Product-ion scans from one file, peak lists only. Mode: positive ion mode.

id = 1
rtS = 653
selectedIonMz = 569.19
# Peak m/z|I
550.247|100
551.310|59
455.326|31
453.317|30
509.267|22
439.312|22
226.114|18
559.191|17
440.381|17
552.285|15
454.244|14
437.313|14
421.337|13
524.256|12
365.153|12
389.286|11
449.286|11
523.212|11

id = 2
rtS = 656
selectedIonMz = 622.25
# Peak m/z|I
603.246|100
604.341|64
612.127|31
506.404|25
493.274|22
492.304|21
605.334|20
577.279|19
459.316|18
579.359|15
585.369|15
578.324|14
501.498|14
613.007|14
279.111|13
475.408|11
522.210|11
523.376|10

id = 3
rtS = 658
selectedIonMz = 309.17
# Peak m/z|I
291.232|100
273.156|32
225.165|25
264.271|5
292.149|5
300.320|4
128.122|3

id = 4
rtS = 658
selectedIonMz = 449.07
# Peak m/z|I
431.262|100
430.247|90
402.998|59
223.061|37
381.112|24
432.286|22
440.076|15
439.075|13
412.286|12
413.299|12
330.241|11
333.274|10
414.408|10
332.241|10
404.305|9
365.309|8
334.184|8
342.424|8

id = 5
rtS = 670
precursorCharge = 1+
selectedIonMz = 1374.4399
# Peak m/z|I
1344.864|100
1356.054|62
1013.144|52
1120.463|45
1008.652|40
1357.099|40
1193.849|38
868.404|37
1152.844|35
1228.440|35
1135.649|34
938.446|34
1051.073|31
994.022|30
1252.298|29
1240.693|29
1067.493|29
1161.620|27

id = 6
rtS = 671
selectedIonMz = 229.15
# Peak m/z|I
116.099|100
211.174|85
212.263|18
169.076|15
183.160|12
184.101|11
114.120|8
166.069|8
210.077|5
168.155|5
159.143|3
213.255|2
220.807|2
194.221|2

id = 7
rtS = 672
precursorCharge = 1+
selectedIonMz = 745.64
# Peak m/z|I
727.356|100
728.377|75
726.322|61
527.199|59
403.121|32
701.412|29
630.474|24
528.317|20
631.423|20
625.118|19
615.374|16
709.428|16
516.471|16
402.400|16
629.407|15
729.373|15
702.417|14
598.317|14

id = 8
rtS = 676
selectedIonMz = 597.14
# Peak m/z|I
579.347|100
578.309|93
580.367|34
587.084|33
468.336|26
467.276|26
552.321|24
482.362|22
483.271|20
588.107|19
538.378|17
426.336|16
484.294|16
515.928|15
553.377|14
481.337|14
368.440|13
466.310|13

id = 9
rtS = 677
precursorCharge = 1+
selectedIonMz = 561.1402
# Peak m/z|I
544.298|100
545.245|83
546.218|48
447.377|38
518.460|38
552.776|33
553.609|29
415.285|21
431.230|17
220.186|17
532.396|15
388.243|15
400.418|15
449.115|14
519.424|13
381.382|13
502.300|12
526.220|11

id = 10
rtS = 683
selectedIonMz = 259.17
# Peak m/z|I
241.174|100
129.091|91
240.168|80
141.148|49
222.257|49
214.159|35
243.219|34
242.169|27
213.253|25
147.152|19
250.198|16
130.148|13
223.249|11
197.160|10
250.959|8
195.158|8
224.246|7
215.248|6

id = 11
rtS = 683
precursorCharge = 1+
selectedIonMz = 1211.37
# Peak m/z|I
705.268|100
1193.236|75
707.303|73
706.333|63
1167.126|59
1096.064|49
723.885|47
1194.175|43
1029.556|39
950.463|37
1130.242|36
1137.749|35
1180.055|32
959.163|31
1151.682|31
768.266|30
1081.440|30
770.545|30

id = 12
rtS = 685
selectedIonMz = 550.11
# Peak m/z|I
531.235|100
532.290|65
419.210|32
207.167|31
540.049|28
533.353|27
208.071|25
514.349|21
489.298|19
434.318|19
505.288|18
435.260|16
429.372|16
513.323|16
421.157|14
387.250|12
436.255|12
306.235|11

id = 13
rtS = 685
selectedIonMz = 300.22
# Peak m/z|I
271.094|100
283.148|99
282.175|98
211.204|81
281.116|76
226.123|66
209.100|45
227.101|39
228.202|35
291.354|35
284.203|33
186.063|27
254.185|25
273.263|23
187.177|22
208.061|19
136.176|19
272.250|18

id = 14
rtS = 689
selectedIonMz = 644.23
# Peak m/z|I
625.282|100
626.354|62
528.330|40
627.231|26
514.196|25
607.287|19
515.241|16
599.394|16
429.205|16
481.276|16
583.190|14
633.818|11
496.295|11
585.196|11
529.271|11
635.314|11
530.366|10
497.481|10

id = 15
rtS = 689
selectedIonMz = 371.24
# Peak m/z|I
254.212|100
250.176|77
353.263|47
352.206|40
354.288|21
118.139|19
215.143|16
251.278|16
281.099|13
240.155|12
326.338|11
269.153|10
282.062|9
257.218|8
233.181|8
241.166|7
256.248|6
209.003|6

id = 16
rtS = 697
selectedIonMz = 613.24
# Peak m/z|I
594.311|100
595.270|74
603.476|29
497.347|27
596.364|25
330.244|22
484.234|22
498.410|21
568.336|20
368.206|20
483.326|20
499.348|16
576.297|16
465.308|16
577.317|15
481.342|15
466.282|14
477.301|14

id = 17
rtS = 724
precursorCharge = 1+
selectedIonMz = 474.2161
# Peak m/z|I
456.338|100
455.303|77
245.157|22
345.287|17
465.425|17
457.341|17
327.275|15
359.305|15
439.267|14
360.223|13
438.251|13
429.354|11
342.223|10
261.228|10
361.203|10
226.138|9
357.245|9
229.188|9

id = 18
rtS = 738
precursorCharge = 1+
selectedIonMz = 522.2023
# Peak m/z|I
180.069|100
162.128|22
486.915|12
504.403|10
503.294|6
325.024|3
520.569|2
505.298|2

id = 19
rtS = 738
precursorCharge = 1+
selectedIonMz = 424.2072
# Peak m/z|I
407.255|100
250.193|88
406.301|33
232.168|24
408.268|12
371.265|10
251.275|7
390.319|6
233.206|4
389.253|4
372.258|3
176.150|3
348.190|2

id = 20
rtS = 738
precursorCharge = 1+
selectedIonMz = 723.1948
# Peak m/z|I
381.110|100
705.260|25
706.271|23
707.321|17
704.221|10
609.308|8
679.554|8
680.425|8
380.164|6
678.643|5
527.381|5
593.568|5
608.390|5
577.347|5
610.352|4
594.320|4
575.349|4
607.447|4

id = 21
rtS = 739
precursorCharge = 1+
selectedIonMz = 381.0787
# Peak m/z|I
362.196|100
202.118|80
363.291|66
364.231|45
371.258|40
296.074|40
373.005|28
372.117|24
344.229|22
201.158|21
251.261|21
266.163|17
308.216|17
345.213|16
268.221|15
358.084|15
335.215|15
248.189|13

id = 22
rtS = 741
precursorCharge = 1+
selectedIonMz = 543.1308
# Peak m/z|I
525.405|100
524.258|84
482.412|40
526.408|39
363.211|35
381.192|32
440.955|29
444.302|29
447.485|25
395.305|22
410.383|21
200.148|21
533.379|20
506.827|19
461.228|17
376.383|17
409.079|17
396.450|16

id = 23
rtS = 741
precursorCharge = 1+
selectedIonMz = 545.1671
# Peak m/z|I
527.353|100
528.265|72
526.353|71
535.104|38
365.293|30
536.514|21
535.801|21
431.090|18
509.289|16
416.270|16
484.499|16
417.290|15
383.227|15
525.636|15
510.370|15
430.289|14
500.408|13
398.379|12

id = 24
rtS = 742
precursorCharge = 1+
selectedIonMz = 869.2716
# Peak m/z|I
850.655|100
527.354|90
851.535|49
754.589|33
810.291|27
859.155|24
616.409|23
838.095|23
753.779|22
748.316|22
852.154|20
849.864|19
706.351|18
828.463|17
808.376|17
852.791|17
860.224|17
846.058|16

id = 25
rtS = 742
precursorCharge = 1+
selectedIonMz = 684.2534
# Peak m/z|I
665.346|100
666.549|99
674.685|83
429.079|73
341.106|49
673.914|47
675.700|36
667.527|31
603.205|28
637.990|27
635.204|24
616.244|23
512.613|22
649.219|21
639.635|20
601.189|20
609.298|19
431.240|19

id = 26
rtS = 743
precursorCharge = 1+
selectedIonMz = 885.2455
# Peak m/z|I
866.512|100
865.610|53
868.619|38
867.430|38
874.779|38
769.175|37
875.546|27
861.689|23
762.281|16
850.536|16
847.231|16
789.042|15
862.894|15
827.281|15
839.649|14
840.431|14
869.410|14
854.762|13

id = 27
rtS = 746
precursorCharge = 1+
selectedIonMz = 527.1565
# Peak m/z|I
365.135|100
347.304|92
467.205|63
509.187|24
348.277|13
468.201|12
366.210|10
305.215|6
407.207|6
508.477|6
442.852|6
440.850|5
510.118|5
185.179|5
203.123|4
490.990|4
411.015|3
458.822|3

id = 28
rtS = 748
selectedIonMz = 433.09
# Peak m/z|I
365.136|100
387.078|80
207.141|46
415.294|22
353.236|15
414.339|13
424.145|11
421.267|10
344.191|9
425.225|9
327.075|9
423.139|7
420.205|7
416.226|6
361.361|6
267.240|5
313.150|4
396.311|4

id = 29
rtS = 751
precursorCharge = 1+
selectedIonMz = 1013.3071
# Peak m/z|I
851.256|100
953.350|55
833.281|46
671.279|35
689.279|33
852.310|25
954.351|18
509.234|16
834.297|12
527.203|10
893.279|8
690.377|8
672.238|7
995.281|7
791.257|6
347.203|4
510.349|4
629.237|3

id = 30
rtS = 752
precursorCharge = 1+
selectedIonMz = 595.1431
# Peak m/z|I
576.235|100
585.176|83
577.209|60
582.770|32
550.333|27
585.931|26
578.263|22
252.156|20
351.088|19
503.787|18
532.440|16
549.158|16
534.041|15
432.275|15
545.799|13
535.188|12
414.313|12
451.499|11

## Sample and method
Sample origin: Bacillus
Acquired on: LTQ FT
Sample: method: nanoDESI LTQ FT; material: bacterial colony
Title: MS/MS networking guided analysis of molecule and gene cluster families - Figure 1
Accession: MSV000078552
